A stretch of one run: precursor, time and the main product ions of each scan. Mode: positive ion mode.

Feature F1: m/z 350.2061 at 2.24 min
peakList = [
    (101.024, 2),
    (103.052, 5),
    (103.121, 4),
    (120.079, 22),
    (167.113, 2),
    (182.081, 2),
    (185.080, 3),
    (186.083, 2),
    (215.134, 2),
    (220.094, 9),
    (250.190, 31),
    (251.194, 5),
    (332.196, 6),
    (350.206, 100)
]

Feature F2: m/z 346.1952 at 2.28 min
peakList = [
    (105.032, 31),
    (125.060, 24),
    (132.101, 27),
    (133.084, 61),
    (164.079, 47),
    (185.079, 65),
    (187.107, 49),
    (201.121, 50),
    (211.073, 29),
    (215.102, 98),
    (229.117, 26),
    (247.130, 100),
    (327.198, 72),
    (328.204, 36)
]

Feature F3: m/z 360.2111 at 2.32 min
peakList = [
    (105.032, 39),
    (120.079, 11),
    (129.100, 8),
    (163.074, 100),
    (164.078, 9),
    (201.121, 12),
    (213.117, 9),
    (215.138, 14),
    (223.104, 9),
    (229.118, 12),
    (231.096, 9),
    (243.134, 11),
    (244.129, 10),
    (247.129, 9)
]

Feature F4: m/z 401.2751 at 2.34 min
peakList = [
    (120.080, 22),
    (123.117, 18),
    (166.088, 29),
    (173.129, 11),
    (189.125, 15),
    (201.123, 11),
    (207.136, 15),
    (223.104, 17),
    (225.145, 11),
    (226.050, 10),
    (246.142, 13),
    (271.139, 14),
    (301.258, 11),
    (401.274, 100)
]

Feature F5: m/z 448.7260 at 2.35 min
peakList = [
    (120.079, 37),
    (129.101, 17),
    (147.078, 11),
    (166.085, 29),
    (223.104, 12),
    (238.111, 9),
    (243.053, 9),
    (251.126, 19),
    (255.146, 13),
    (337.144, 10),
    (338.151, 11),
    (445.228, 10),
    (446.215, 12),
    (448.725, 100)
]

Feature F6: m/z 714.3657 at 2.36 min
peakList = [
    (102.058, 13),
    (147.075, 24),
    (199.109, 28),
    (227.101, 25),
    (291.086, 18),
    (423.132, 15),
    (455.211, 25),
    (486.252, 29),
    (568.293, 29),
    (569.295, 17),
    (579.150, 18),
    (675.036, 13),
    (712.327, 13),
    (714.367, 100)
]

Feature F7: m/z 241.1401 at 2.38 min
peakList = [
    (96.078, 7),
    (105.034, 7),
    (119.081, 8),
    (123.118, 7),
    (131.071, 8),
    (151.074, 7),
    (163.072, 9),
    (180.102, 8),
    (181.085, 7),
    (183.102, 13),
    (197.124, 7),
    (207.135, 17),
    (239.126, 12),
    (241.139, 100)
]

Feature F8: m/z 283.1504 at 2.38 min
peakList = [
    (121.062, 10),
    (139.075, 9),
    (141.094, 6),
    (142.075, 7),
    (202.068, 7),
    (209.111, 19),
    (213.120, 6),
    (217.099, 7),
    (233.992, 6),
    (259.025, 9),
    (265.143, 31),
    (266.144, 9),
    (281.135, 30),
    (283.149, 100)
]

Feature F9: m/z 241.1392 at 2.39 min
peakList = [
    (109.068, 10),
    (123.082, 9),
    (141.088, 11),
    (147.111, 9),
    (161.128, 9),
    (163.106, 18),
    (181.084, 17),
    (183.097, 10),
    (187.108, 10),
    (207.136, 24),
    (208.135, 12),
    (213.081, 10),
    (239.125, 20),
    (241.139, 100)
]

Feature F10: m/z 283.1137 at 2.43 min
peakList = [
    (105.035, 17),
    (127.038, 22),
    (139.075, 23),
    (189.123, 20),
    (207.099, 20),
    (223.090, 17),
    (245.150, 17),
    (259.035, 19),
    (263.121, 22),
    (265.137, 50),
    (266.145, 19),
    (281.097, 20),
    (281.134, 98),
    (283.113, 100)
]

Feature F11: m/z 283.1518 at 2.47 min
peakList = [
    (131.085, 5),
    (133.032, 4),
    (199.107, 6),
    (227.077, 6),
    (233.084, 6),
    (240.148, 5),
    (247.129, 9),
    (251.082, 17),
    (252.089, 9),
    (257.061, 5),
    (260.085, 7),
    (265.139, 17),
    (281.136, 35),
    (283.149, 100)
]

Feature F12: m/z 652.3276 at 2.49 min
peakList = [
    (129.100, 12),
    (265.142, 7),
    (287.101, 7),
    (301.109, 8),
    (309.134, 8),
    (337.102, 100),
    (338.105, 21),
    (343.166, 8),
    (365.126, 10),
    (413.178, 7),
    (429.205, 7),
    (551.944, 9),
    (650.331, 7),
    (652.329, 63)
]

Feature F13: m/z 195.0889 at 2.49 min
peakList = [
    (93.058, 14),
    (107.046, 8),
    (123.042, 13),
    (131.042, 7),
    (133.061, 8),
    (135.126, 8),
    (137.096, 9),
    (137.965, 10),
    (151.047, 9),
    (159.080, 7),
    (175.060, 7),
    (179.063, 7),
    (193.060, 10),
    (195.091, 100)
]

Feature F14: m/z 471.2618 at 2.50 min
peakList = [
    (116.070, 8),
    (127.084, 7),
    (130.083, 6),
    (185.090, 7),
    (186.123, 13),
    (214.114, 21),
    (215.136, 7),
    (227.102, 11),
    (240.143, 7),
    (244.093, 6),
    (281.138, 7),
    (283.148, 11),
    (469.244, 8),
    (471.263, 100)
]

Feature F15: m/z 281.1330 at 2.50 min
peakList = [
    (121.097, 7),
    (158.995, 7),
    (161.092, 7),
    (165.061, 7),
    (165.086, 7),
    (175.005, 9),
    (214.023, 7),
    (262.116, 8),
    (263.089, 9),
    (265.140, 34),
    (266.144, 7),
    (270.127, 7),
    (279.114, 8),
    (281.135, 100)
]

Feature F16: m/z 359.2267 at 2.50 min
peakList = [
    (105.032, 30),
    (106.032, 9),
    (129.102, 12),
    (161.064, 10),
    (163.074, 100),
    (164.077, 12),
    (183.110, 9),
    (200.137, 77),
    (228.135, 18),
    (245.126, 14),
    (245.187, 13),
    (246.142, 14),
    (262.119, 10),
    (357.180, 16)
]

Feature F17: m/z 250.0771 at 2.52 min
peakList = [
    (98.975, 25),
    (105.070, 22),
    (133.099, 16),
    (137.023, 12),
    (143.108, 19),
    (184.055, 17),
    (191.148, 15),
    (193.060, 21),
    (195.061, 12),
    (205.123, 11),
    (240.148, 12),
    (241.070, 17),
    (248.047, 11),
    (250.075, 100)
]

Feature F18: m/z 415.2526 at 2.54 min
peakList = [
    (117.088, 17),
    (120.083, 13),
    (133.084, 100),
    (159.000, 12),
    (177.113, 37),
    (225.098, 17),
    (269.036, 10),
    (326.855, 13),
    (335.123, 10),
    (363.056, 11),
    (398.156, 12),
    (401.217, 12),
    (413.075, 13),
    (415.251, 41)
]

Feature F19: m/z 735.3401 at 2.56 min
peakList = [
    (120.078, 4),
    (127.045, 3),
    (132.077, 6),
    (143.116, 6),
    (155.113, 5),
    (166.084, 11),
    (172.069, 7),
    (183.111, 4),
    (184.069, 5),
    (201.098, 6),
    (223.107, 5),
    (241.091, 6),
    (564.285, 3),
    (735.340, 100)
]

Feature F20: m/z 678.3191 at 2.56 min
peakList = [
    (115.048, 23),
    (127.048, 12),
    (156.118, 13),
    (163.075, 11),
    (166.086, 21),
    (172.072, 11),
    (223.107, 24),
    (240.132, 17),
    (257.161, 11),
    (337.105, 40),
    (365.135, 99),
    (366.140, 24),
    (456.216, 12),
    (678.318, 100)
]

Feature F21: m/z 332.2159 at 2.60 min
peakList = [
    (105.033, 8),
    (106.991, 8),
    (118.154, 8),
    (121.066, 8),
    (149.059, 100),
    (150.061, 11),
    (173.128, 69),
    (183.032, 8),
    (201.121, 30),
    (202.123, 10),
    (233.172, 7),
    (245.215, 8),
    (296.109, 7),
    (297.171, 9)
]

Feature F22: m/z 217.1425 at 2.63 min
peakList = [
    (97.099, 8),
    (98.103, 8),
    (107.083, 7),
    (123.077, 7),
    (125.095, 18),
    (126.039, 6),
    (143.107, 10),
    (145.036, 6),
    (154.036, 10),
    (181.086, 8),
    (185.116, 10),
    (196.080, 9),
    (215.128, 11),
    (217.142, 100)
]

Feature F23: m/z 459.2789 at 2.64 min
peakList = [
    (131.066, 22),
    (133.084, 100),
    (177.112, 70),
    (205.092, 17),
    (221.137, 20),
    (225.111, 24),
    (229.119, 22),
    (233.081, 15),
    (239.144, 15),
    (265.164, 23),
    (283.179, 15),
    (309.184, 16),
    (327.200, 18),
    (459.277, 55)
]

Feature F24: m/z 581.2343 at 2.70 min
peakList = [
    (120.078, 6),
    (147.075, 7),
    (167.068, 7),
    (173.054, 6),
    (241.145, 6),
    (249.105, 9),
    (281.135, 6),
    (365.134, 100),
    (365.198, 7),
    (366.133, 30),
    (417.155, 12),
    (418.154, 6),
    (471.741, 6),
    (579.201, 8)
]

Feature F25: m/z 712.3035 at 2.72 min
peakList = [
    (120.080, 29),
    (166.084, 24),
    (177.099, 16),
    (184.073, 19),
    (211.082, 14),
    (223.108, 12),
    (251.091, 12),
    (274.118, 13),
    (285.135, 12),
    (348.139, 13),
    (382.217, 13),
    (709.828, 40),
    (710.324, 25),
    (712.301, 100)
]

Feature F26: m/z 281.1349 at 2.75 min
peakList = [
    (123.082, 6),
    (139.032, 9),
    (139.072, 9),
    (161.103, 7),
    (165.089, 17),
    (167.118, 7),
    (207.064, 10),
    (217.081, 6),
    (225.102, 10),
    (263.128, 6),
    (265.144, 9),
    (266.122, 6),
    (279.113, 11),
    (281.133, 100)
]

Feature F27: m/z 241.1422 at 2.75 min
peakList = [
    (99.043, 14),
    (104.057, 11),
    (120.080, 21),
    (125.093, 11),
    (143.104, 16),
    (145.098, 13),
    (149.023, 14),
    (183.100, 15),
    (189.121, 11),
    (207.062, 29),
    (207.102, 42),
    (225.112, 16),
    (239.086, 100),
    (241.142, 24)
]

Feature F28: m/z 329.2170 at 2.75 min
peakList = [
    (105.032, 27),
    (137.054, 12),
    (149.058, 100),
    (158.094, 13),
    (183.145, 9),
    (198.049, 11),
    (207.060, 12),
    (224.132, 9),
    (235.104, 11),
    (285.119, 9),
    (311.154, 10),
    (327.139, 13),
    (327.212, 15),
    (329.214, 100)
]

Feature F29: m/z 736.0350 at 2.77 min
peakList = [
    (196.150, 13),
    (219.136, 12),
    (225.118, 10),
    (240.087, 12),
    (315.119, 10),
    (369.216, 18),
    (423.208, 12),
    (424.139, 10),
    (580.794, 13),
    (701.024, 12),
    (732.346, 15),
    (732.821, 13),
    (733.219, 13),
    (736.040, 100)
]

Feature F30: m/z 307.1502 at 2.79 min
peakList = [
    (105.033, 6),
    (110.973, 7),
    (119.085, 7),
    (131.062, 8),
    (147.078, 6),
    (170.064, 7),
    (181.048, 16),
    (183.051, 6),
    (188.069, 9),
    (189.074, 9),
    (284.075, 6),
    (289.140, 12),
    (305.133, 16),
    (307.150, 100)
]

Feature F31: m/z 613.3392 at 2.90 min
peakList = [
    (105.068, 13),
    (137.064, 7),
    (181.052, 11),
    (214.100, 7),
    (223.130, 7),
    (267.157, 16),
    (325.205, 8),
    (352.713, 8),
    (435.175, 9),
    (500.242, 8),
    (530.699, 7),
    (603.092, 8),
    (611.357, 7),
    (613.339, 100)
]

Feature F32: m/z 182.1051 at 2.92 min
peakList = [
    (100.992, 3),
    (101.094, 3),
    (107.069, 15),
    (131.037, 2),
    (145.014, 3),
    (154.072, 3),
    (163.132, 100),
    (164.135, 10),
    (175.061, 2),
    (182.105, 57)
]

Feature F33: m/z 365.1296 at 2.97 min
peakList = [
    (120.052, 12),
    (120.083, 8),
    (148.048, 25),
    (173.129, 8),
    (197.080, 11),
    (218.128, 23),
    (236.137, 100),
    (245.103, 8),
    (249.147, 8),
    (265.082, 14),
    (285.108, 8),
    (299.162, 8),
    (319.212, 8),
    (363.180, 18)
]

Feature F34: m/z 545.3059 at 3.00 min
peakList = [
    (136.074, 12),
    (167.067, 9),
    (201.125, 9),
    (205.077, 9),
    (226.116, 13),
    (307.144, 8),
    (323.156, 11),
    (369.143, 7),
    (458.311, 8),
    (473.138, 12),
    (507.574, 9),
    (509.520, 9),
    (516.880, 9),
    (545.307, 100)
]

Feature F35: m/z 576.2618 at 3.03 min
peakList = [
    (136.076, 5),
    (209.044, 9),
    (215.138, 5),
    (227.057, 15),
    (235.091, 7),
    (243.134, 5),
    (245.067, 9),
    (337.101, 6),
    (365.135, 7),
    (366.147, 5),
    (389.182, 30),
    (390.187, 7),
    (481.161, 5),
    (576.260, 100)
]

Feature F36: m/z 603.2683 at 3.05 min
peakList = [
    (181.047, 5),
    (191.037, 5),
    (209.047, 27),
    (210.050, 5),
    (227.058, 37),
    (245.069, 52),
    (263.080, 23),
    (365.136, 6),
    (415.162, 100),
    (416.165, 25),
    (417.164, 7),
    (419.152, 5),
    (433.175, 5),
    (434.161, 4)
]

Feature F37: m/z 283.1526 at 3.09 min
peakList = [
    (99.042, 12),
    (105.069, 10),
    (107.047, 23),
    (125.059, 12),
    (133.062, 17),
    (137.094, 19),
    (147.078, 13),
    (165.090, 18),
    (181.047, 13),
    (183.100, 27),
    (184.106, 12),
    (187.111, 13),
    (281.145, 17),
    (283.152, 100)
]

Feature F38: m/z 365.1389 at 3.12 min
peakList = [
    (135.073, 2),
    (136.073, 2),
    (181.077, 2),
    (194.088, 2),
    (195.058, 3),
    (207.061, 2),
    (231.091, 2),
    (249.176, 2),
    (263.156, 2),
    (302.005, 2),
    (308.162, 2),
    (309.163, 3),
    (363.171, 7),
    (365.135, 100)
]

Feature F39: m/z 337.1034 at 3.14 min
peakList = [
    (129.093, 5),
    (137.091, 4),
    (177.017, 4),
    (179.033, 5),
    (185.115, 4),
    (191.106, 6),
    (227.125, 9),
    (245.115, 7),
    (283.154, 17),
    (284.150, 7),
    (301.164, 12),
    (327.189, 4),
    (335.180, 20),
    (337.103, 100)
]

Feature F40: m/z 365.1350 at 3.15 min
peakList = [
    (106.034, 3),
    (149.103, 3),
    (167.069, 4),
    (201.122, 3),
    (209.083, 3),
    (243.098, 4),
    (244.108, 3),
    (248.137, 11),
    (261.119, 3),
    (269.112, 3),
    (347.188, 4),
    (363.141, 4),
    (363.169, 5),
    (365.134, 100)
]

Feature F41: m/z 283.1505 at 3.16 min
peakList = [
    (155.096, 7),
    (157.103, 9),
    (190.090, 10),
    (193.064, 7),
    (201.094, 8),
    (218.069, 8),
    (225.088, 11),
    (236.050, 9),
    (238.085, 7),
    (251.157, 11),
    (253.084, 25),
    (281.136, 17),
    (281.163, 8),
    (283.148, 100)
]

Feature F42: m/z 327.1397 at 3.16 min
peakList = [
    (99.043, 8),
    (167.108, 10),
    (211.074, 9),
    (241.107, 9),
    (249.248, 8),
    (273.189, 9),
    (277.179, 8),
    (280.159, 11),
    (285.277, 8),
    (293.174, 10),
    (307.193, 8),
    (325.152, 19),
    (325.196, 48),
    (327.141, 100)
]

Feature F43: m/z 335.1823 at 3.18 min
peakList = [
    (105.035, 11),
    (146.027, 8),
    (149.059, 28),
    (150.063, 26),
    (173.127, 11),
    (182.049, 11),
    (192.110, 8),
    (197.060, 8),
    (229.148, 10),
    (240.157, 8),
    (251.127, 8),
    (261.083, 9),
    (277.148, 8),
    (335.182, 100)
]

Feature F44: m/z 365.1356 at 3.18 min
peakList = [
    (131.050, 3),
    (133.063, 7),
    (137.060, 12),
    (159.118, 4),
    (163.074, 3),
    (167.070, 3),
    (185.074, 3),
    (203.099, 4),
    (257.201, 3),
    (267.116, 3),
    (295.128, 3),
    (331.188, 4),
    (363.168, 5),
    (365.135, 100)
]

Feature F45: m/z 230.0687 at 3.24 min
peakList = [
    (105.032, 31),
    (125.978, 4),
    (130.074, 4),
    (149.059, 100),
    (150.062, 20),
    (160.990, 6),
    (181.950, 3),
    (193.118, 7),
    (197.013, 4),
    (201.088, 5),
    (211.094, 39),
    (212.097, 18),
    (215.017, 4),
    (230.070, 41)
]

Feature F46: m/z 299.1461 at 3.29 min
peakList = [
    (101.060, 16),
    (105.032, 12),
    (133.103, 17),
    (139.072, 13),
    (151.111, 15),
    (177.089, 29),
    (205.121, 12),
    (207.101, 12),
    (223.134, 23),
    (257.245, 14),
    (265.142, 21),
    (283.152, 22),
    (283.192, 27),
    (299.144, 100)
]

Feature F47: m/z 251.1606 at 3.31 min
peakList = [
    (105.070, 7),
    (109.063, 5),
    (109.098, 5),
    (154.060, 4),
    (182.992, 4),
    (189.066, 5),
    (195.097, 4),
    (206.127, 5),
    (227.062, 4),
    (233.148, 9),
    (235.167, 7),
    (244.145, 5),
    (249.143, 9),
    (251.161, 100)
]

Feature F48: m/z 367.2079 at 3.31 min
peakList = [
    (119.083, 5),
    (175.075, 6),
    (177.087, 5),
    (243.096, 4),
    (251.124, 22),
    (252.124, 5),
    (265.139, 4),
    (293.129, 7),
    (309.167, 12),
    (310.168, 4),
    (349.198, 6),
    (365.135, 100),
    (365.190, 15),
    (367.208, 65)
]

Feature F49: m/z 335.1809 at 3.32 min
peakList = [
    (106.036, 9),
    (137.100, 6),
    (143.105, 6),
    (145.068, 7),
    (149.056, 14),
    (172.930, 6),
    (185.050, 6),
    (201.136, 6),
    (212.932, 6),
    (223.133, 6),
    (239.071, 8),
    (263.102, 6),
    (333.164, 13),
    (335.181, 100)
]

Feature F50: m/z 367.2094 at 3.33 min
peakList = [
    (135.115, 6),
    (181.085, 4),
    (221.133, 5),
    (225.117, 6),
    (243.100, 7),
    (251.123, 36),
    (252.130, 15),
    (266.140, 4),
    (291.149, 9),
    (299.062, 4),
    (309.166, 12),
    (365.135, 100),
    (365.189, 31),
    (367.207, 69)
]

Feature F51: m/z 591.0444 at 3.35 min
peakList = [
    (145.101, 14),
    (147.116, 18),
    (221.118, 14),
    (250.150, 17),
    (261.108, 17),
    (267.156, 13),
    (269.163, 13),
    (271.082, 16),
    (321.161, 17),
    (365.133, 100),
    (366.138, 31),
    (400.127, 18),
    (588.306, 13),
    (589.283, 14)
]

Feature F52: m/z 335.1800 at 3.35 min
peakList = [
    (142.087, 8),
    (149.057, 25),
    (167.067, 13),
    (179.002, 8),
    (191.053, 9),
    (205.092, 9),
    (206.067, 9),
    (214.103, 9),
    (248.144, 10),
    (259.163, 11),
    (281.154, 10),
    (333.127, 11),
    (333.166, 18),
    (335.180, 100)
]

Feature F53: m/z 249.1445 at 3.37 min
peakList = [
    (103.050, 8),
    (120.954, 7),
    (121.067, 7),
    (139.039, 8),
    (140.978, 8),
    (176.095, 8),
    (192.096, 8),
    (200.088, 9),
    (205.095, 9),
    (211.097, 7),
    (228.044, 9),
    (229.080, 8),
    (237.037, 8),
    (249.144, 100)
]

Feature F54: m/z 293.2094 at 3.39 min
peakList = [
    (101.055, 16),
    (111.043, 45),
    (112.046, 12),
    (129.055, 59),
    (130.058, 14),
    (167.143, 14),
    (183.099, 12),
    (195.106, 13),
    (201.110, 100),
    (202.116, 27),
    (217.159, 18),
    (273.168, 33),
    (274.174, 12),
    (293.207, 12)
]

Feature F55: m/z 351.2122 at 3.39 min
peakList = [
    (151.091, 7),
    (155.036, 9),
    (191.060, 10),
    (193.089, 6),
    (203.120, 9),
    (209.063, 7),
    (235.090, 17),
    (293.143, 7),
    (307.138, 12),
    (311.112, 7),
    (333.202, 9),
    (349.162, 10),
    (349.198, 16),
    (351.213, 100)
]

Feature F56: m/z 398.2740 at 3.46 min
peakList = [
    (103.074, 52),
    (104.075, 11),
    (117.089, 11),
    (129.089, 24),
    (147.100, 69),
    (173.116, 50),
    (177.111, 23),
    (191.128, 14),
    (235.152, 11),
    (345.203, 11),
    (381.249, 41),
    (382.248, 11),
    (396.243, 12),
    (398.273, 100)
]

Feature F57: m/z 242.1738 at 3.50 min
peakList = [
    (95.084, 7),
    (108.089, 7),
    (129.053, 10),
    (138.129, 7),
    (142.089, 8),
    (145.062, 7),
    (149.096, 7),
    (154.068, 7),
    (159.118, 7),
    (186.060, 7),
    (201.112, 14),
    (207.134, 7),
    (220.085, 10),
    (242.175, 100)
]

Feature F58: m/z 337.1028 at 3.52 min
peakList = [
    (105.068, 4),
    (131.092, 4),
    (170.074, 4),
    (175.112, 5),
    (231.100, 4),
    (232.098, 5),
    (237.138, 5),
    (249.107, 4),
    (275.255, 4),
    (304.082, 4),
    (325.156, 4),
    (335.141, 4),
    (335.181, 25),
    (337.103, 100)
]

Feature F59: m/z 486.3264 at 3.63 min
peakList = [
    (103.074, 22),
    (129.090, 14),
    (133.085, 6),
    (139.072, 4),
    (147.101, 15),
    (173.116, 6),
    (177.113, 4),
    (217.141, 6),
    (218.122, 5),
    (235.153, 12),
    (411.260, 4),
    (435.282, 4),
    (469.295, 8),
    (486.327, 100)
]

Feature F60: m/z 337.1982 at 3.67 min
peakList = [
    (91.054, 7),
    (113.061, 6),
    (149.096, 6),
    (163.110, 5),
    (200.103, 5),
    (218.069, 5),
    (251.091, 5),
    (256.128, 5),
    (277.120, 6),
    (303.109, 5),
    (317.177, 6),
    (335.141, 7),
    (335.182, 24),
    (337.197, 100)
]

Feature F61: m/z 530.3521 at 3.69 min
peakList = [
    (103.075, 6),
    (117.092, 6),
    (129.087, 9),
    (147.101, 7),
    (173.118, 7),
    (217.077, 6),
    (221.134, 6),
    (235.152, 6),
    (359.180, 6),
    (371.169, 5),
    (513.321, 14),
    (514.318, 5),
    (527.268, 6),
    (530.351, 100)
]

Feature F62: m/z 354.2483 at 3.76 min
peakList = [
    (103.075, 49),
    (117.091, 9),
    (147.101, 23),
    (181.085, 6),
    (193.121, 6),
    (279.138, 7),
    (297.149, 7),
    (317.176, 9),
    (321.170, 6),
    (334.134, 7),
    (336.180, 6),
    (351.211, 31),
    (352.215, 100),
    (354.252, 16)
]

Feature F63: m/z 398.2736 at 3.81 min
peakList = [
    (103.074, 41),
    (104.075, 13),
    (133.103, 11),
    (143.107, 10),
    (147.100, 100),
    (148.101, 19),
    (155.108, 10),
    (219.132, 12),
    (297.194, 12),
    (345.248, 10),
    (361.232, 13),
    (365.195, 12),
    (396.192, 18),
    (398.273, 91)
]

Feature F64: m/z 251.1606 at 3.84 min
peakList = [
    (92.056, 4),
    (105.032, 7),
    (123.045, 6),
    (152.060, 3),
    (178.999, 4),
    (195.106, 4),
    (210.041, 4),
    (228.090, 4),
    (231.112, 5),
    (233.118, 4),
    (233.149, 6),
    (234.149, 4),
    (249.145, 15),
    (251.161, 100)
]

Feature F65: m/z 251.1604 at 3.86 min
peakList = [
    (91.055, 7),
    (98.950, 7),
    (105.032, 6),
    (121.068, 6),
    (125.089, 7),
    (151.074, 7),
    (152.075, 7),
    (167.064, 7),
    (167.082, 7),
    (212.092, 7),
    (215.022, 7),
    (218.084, 7),
    (249.145, 22),
    (251.160, 100)
]

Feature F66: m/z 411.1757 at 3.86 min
peakList = [
    (125.096, 7),
    (153.090, 8),
    (195.101, 7),
    (217.082, 100),
    (217.151, 8),
    (218.083, 13),
    (233.110, 7),
    (351.142, 7),
    (373.217, 8),
    (374.226, 8),
    (392.244, 7),
    (395.196, 7),
    (409.179, 7),
    (409.255, 18)
]

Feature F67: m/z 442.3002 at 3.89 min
peakList = [
    (103.075, 11),
    (125.099, 6),
    (130.088, 7),
    (131.112, 7),
    (147.102, 25),
    (161.062, 6),
    (191.100, 6),
    (239.129, 7),
    (283.148, 10),
    (285.138, 7),
    (291.162, 7),
    (292.106, 7),
    (349.174, 6),
    (442.298, 100)
]

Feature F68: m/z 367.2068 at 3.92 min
peakList = [
    (143.039, 3),
    (157.084, 3),
    (161.059, 5),
    (161.130, 3),
    (162.104, 3),
    (174.135, 3),
    (177.093, 3),
    (224.123, 3),
    (237.098, 3),
    (351.209, 4),
    (352.687, 3),
    (365.134, 100),
    (365.189, 5),
    (367.207, 21)
]

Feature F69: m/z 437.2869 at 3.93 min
peakList = [
    (121.105, 6),
    (125.095, 6),
    (132.098, 6),
    (133.034, 9),
    (139.074, 6),
    (253.154, 7),
    (285.085, 6),
    (301.118, 6),
    (303.095, 7),
    (405.265, 6),
    (420.189, 7),
    (435.232, 38),
    (435.265, 29),
    (437.286, 100)
]

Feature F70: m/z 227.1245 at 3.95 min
peakList = [
    (105.033, 7),
    (128.074, 6),
    (143.032, 5),
    (149.059, 16),
    (151.109, 9),
    (167.033, 8),
    (186.953, 5),
    (190.070, 6),
    (191.141, 7),
    (209.151, 7),
    (218.125, 5),
    (219.113, 5),
    (225.114, 6),
    (227.124, 100)
]

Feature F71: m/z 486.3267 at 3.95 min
peakList = [
    (103.073, 25),
    (147.099, 33),
    (148.104, 8),
    (161.122, 6),
    (191.126, 9),
    (209.120, 7),
    (291.200, 7),
    (317.162, 6),
    (353.213, 6),
    (385.251, 6),
    (390.192, 6),
    (451.265, 6),
    (484.302, 6),
    (486.326, 100)
]

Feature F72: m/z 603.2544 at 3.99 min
peakList = [
    (113.058, 4),
    (261.107, 25),
    (262.117, 4),
    (284.182, 3),
    (356.130, 4),
    (361.170, 4),
    (363.168, 5),
    (365.134, 100),
    (365.196, 7),
    (366.139, 33),
    (367.138, 10),
    (471.263, 4),
    (533.312, 4),
    (601.355, 4)
]

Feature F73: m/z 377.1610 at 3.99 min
peakList = [
    (105.031, 11),
    (125.098, 5),
    (160.990, 8),
    (163.073, 5),
    (178.999, 8),
    (197.009, 9),
    (215.122, 5),
    (258.101, 100),
    (259.110, 7),
    (260.095, 7),
    (295.085, 8),
    (296.194, 6),
    (301.128, 6),
    (313.095, 5)
]

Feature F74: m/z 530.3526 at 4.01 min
peakList = [
    (103.075, 25),
    (147.101, 15),
    (171.099, 19),
    (211.132, 7),
    (227.059, 9),
    (261.105, 10),
    (263.080, 7),
    (293.168, 8),
    (341.211, 10),
    (381.129, 8),
    (415.170, 13),
    (432.934, 8),
    (495.320, 10),
    (530.350, 100)
]

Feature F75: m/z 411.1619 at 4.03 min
peakList = [
    (95.083, 14),
    (109.065, 12),
    (109.096, 11),
    (125.093, 9),
    (167.103, 10),
    (227.123, 8),
    (236.074, 12),
    (284.685, 8),
    (377.229, 11),
    (391.243, 8),
    (409.176, 8),
    (409.217, 10),
    (409.253, 10),
    (411.161, 100)
]

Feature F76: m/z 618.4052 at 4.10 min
peakList = [
    (103.075, 14),
    (147.100, 14),
    (157.095, 11),
    (185.117, 11),
    (218.131, 14),
    (233.130, 14),
    (244.991, 12),
    (261.104, 23),
    (271.173, 15),
    (308.194, 11),
    (375.175, 15),
    (384.049, 14),
    (599.533, 14),
    (618.404, 100)
]

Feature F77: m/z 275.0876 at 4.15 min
peakList = [
    (105.034, 6),
    (109.098, 6),
    (123.115, 6),
    (141.090, 10),
    (143.065, 6),
    (165.085, 9),
    (168.086, 10),
    (208.084, 7),
    (213.090, 11),
    (213.911, 7),
    (215.114, 7),
    (224.058, 7),
    (225.119, 7),
    (275.089, 100)
]

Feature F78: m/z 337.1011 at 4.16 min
peakList = [
    (103.074, 6),
    (108.058, 7),
    (115.076, 6),
    (139.119, 6),
    (175.076, 6),
    (221.151, 6),
    (233.193, 6),
    (244.127, 6),
    (265.082, 6),
    (279.139, 6),
    (334.305, 6),
    (335.182, 12),
    (335.217, 9),
    (337.104, 100)
]

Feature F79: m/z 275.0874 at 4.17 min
peakList = [
    (99.077, 8),
    (103.052, 8),
    (119.085, 18),
    (123.076, 8),
    (133.099, 8),
    (182.116, 8),
    (189.122, 10),
    (225.116, 10),
    (234.117, 12),
    (241.089, 12),
    (243.168, 9),
    (245.126, 10),
    (256.128, 10),
    (275.086, 100)
]

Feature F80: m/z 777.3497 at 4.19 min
peakList = [
    (95.086, 4),
    (129.066, 3),
    (165.083, 3),
    (181.045, 3),
    (239.144, 4),
    (255.153, 3),
    (365.185, 3),
    (433.061, 3),
    (435.232, 3),
    (473.197, 3),
    (544.232, 3),
    (592.353, 4),
    (630.205, 3),
    (777.349, 100)
]

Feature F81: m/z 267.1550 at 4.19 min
peakList = [
    (93.066, 8),
    (109.028, 12),
    (161.094, 8),
    (183.113, 9),
    (207.138, 8),
    (247.132, 11),
    (249.142, 15),
    (249.189, 8),
    (251.124, 8),
    (251.160, 8),
    (255.076, 8),
    (265.095, 8),
    (265.138, 18),
    (267.155, 100)
]

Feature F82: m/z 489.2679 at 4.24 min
peakList = [
    (119.087, 19),
    (189.098, 18),
    (227.129, 21),
    (245.138, 100),
    (276.119, 16),
    (301.164, 26),
    (335.173, 17),
    (413.116, 14),
    (469.140, 14),
    (469.330, 14),
    (471.253, 40),
    (472.260, 26),
    (486.278, 16),
    (487.161, 23)
]

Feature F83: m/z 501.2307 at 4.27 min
peakList = [
    (105.068, 6),
    (107.048, 6),
    (107.087, 7),
    (111.080, 6),
    (149.096, 6),
    (193.161, 6),
    (261.106, 51),
    (262.112, 6),
    (283.163, 6),
    (319.190, 8),
    (481.164, 6),
    (483.260, 8),
    (483.297, 9),
    (501.227, 100)
]

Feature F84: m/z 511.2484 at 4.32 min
peakList = [
    (127.109, 10),
    (135.076, 15),
    (159.113, 11),
    (183.065, 17),
    (211.137, 15),
    (279.157, 9),
    (345.200, 28),
    (363.207, 22),
    (369.198, 10),
    (392.208, 11),
    (443.301, 10),
    (459.313, 14),
    (509.304, 20),
    (511.250, 100)
]

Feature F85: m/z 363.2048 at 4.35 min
peakList = [
    (105.032, 22),
    (106.034, 31),
    (113.094, 20),
    (129.056, 19),
    (163.074, 81),
    (183.068, 18),
    (201.081, 24),
    (227.080, 18),
    (237.101, 18),
    (290.156, 20),
    (344.187, 19),
    (345.185, 24),
    (361.232, 20),
    (363.207, 100)
]

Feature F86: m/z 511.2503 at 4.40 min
peakList = [
    (133.907, 8),
    (149.091, 12),
    (191.103, 13),
    (203.067, 13),
    (294.220, 9),
    (326.212, 9),
    (342.152, 8),
    (458.831, 8),
    (461.331, 10),
    (475.273, 9),
    (480.471, 8),
    (509.212, 8),
    (509.297, 21),
    (511.250, 100)
]

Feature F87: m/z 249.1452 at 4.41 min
peakList = [
    (95.081, 8),
    (121.063, 7),
    (135.078, 13),
    (147.071, 7),
    (152.063, 9),
    (154.100, 8),
    (189.091, 7),
    (189.118, 7),
    (209.120, 8),
    (219.083, 8),
    (221.092, 8),
    (233.120, 9),
    (247.128, 27),
    (249.143, 100)
]

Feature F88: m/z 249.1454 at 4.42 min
peakList = [
    (97.096, 5),
    (131.972, 6),
    (172.071, 5),
    (190.060, 5),
    (206.098, 6),
    (216.124, 6),
    (222.148, 7),
    (231.145, 5),
    (233.128, 5),
    (237.105, 6),
    (239.142, 5),
    (247.129, 56),
    (247.170, 6),
    (249.145, 100)
]

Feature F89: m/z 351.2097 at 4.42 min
peakList = [
    (99.045, 5),
    (120.998, 6),
    (137.105, 6),
    (155.107, 6),
    (165.066, 7),
    (171.121, 6),
    (283.151, 6),
    (293.151, 6),
    (335.194, 9),
    (335.233, 8),
    (349.115, 6),
    (349.157, 7),
    (349.198, 16),
    (351.212, 100)
]

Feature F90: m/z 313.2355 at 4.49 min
peakList = [
    (105.032, 54),
    (141.130, 12),
    (143.084, 11),
    (149.059, 100),
    (150.062, 14),
    (161.094, 16),
    (169.121, 11),
    (201.122, 12),
    (275.201, 19),
    (277.217, 17),
    (281.147, 11),
    (293.211, 21),
    (294.211, 12),
    (295.224, 42)
]

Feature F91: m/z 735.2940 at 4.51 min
peakList = [
    (147.076, 8),
    (149.092, 7),
    (164.092, 6),
    (169.095, 6),
    (194.121, 7),
    (257.138, 6),
    (337.106, 10),
    (365.137, 6),
    (381.223, 6),
    (391.204, 6),
    (405.190, 6),
    (689.525, 7),
    (714.309, 6),
    (735.294, 100)
]

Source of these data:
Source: Homo sapiens
Mass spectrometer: maXis
This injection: material: skin swab
Project: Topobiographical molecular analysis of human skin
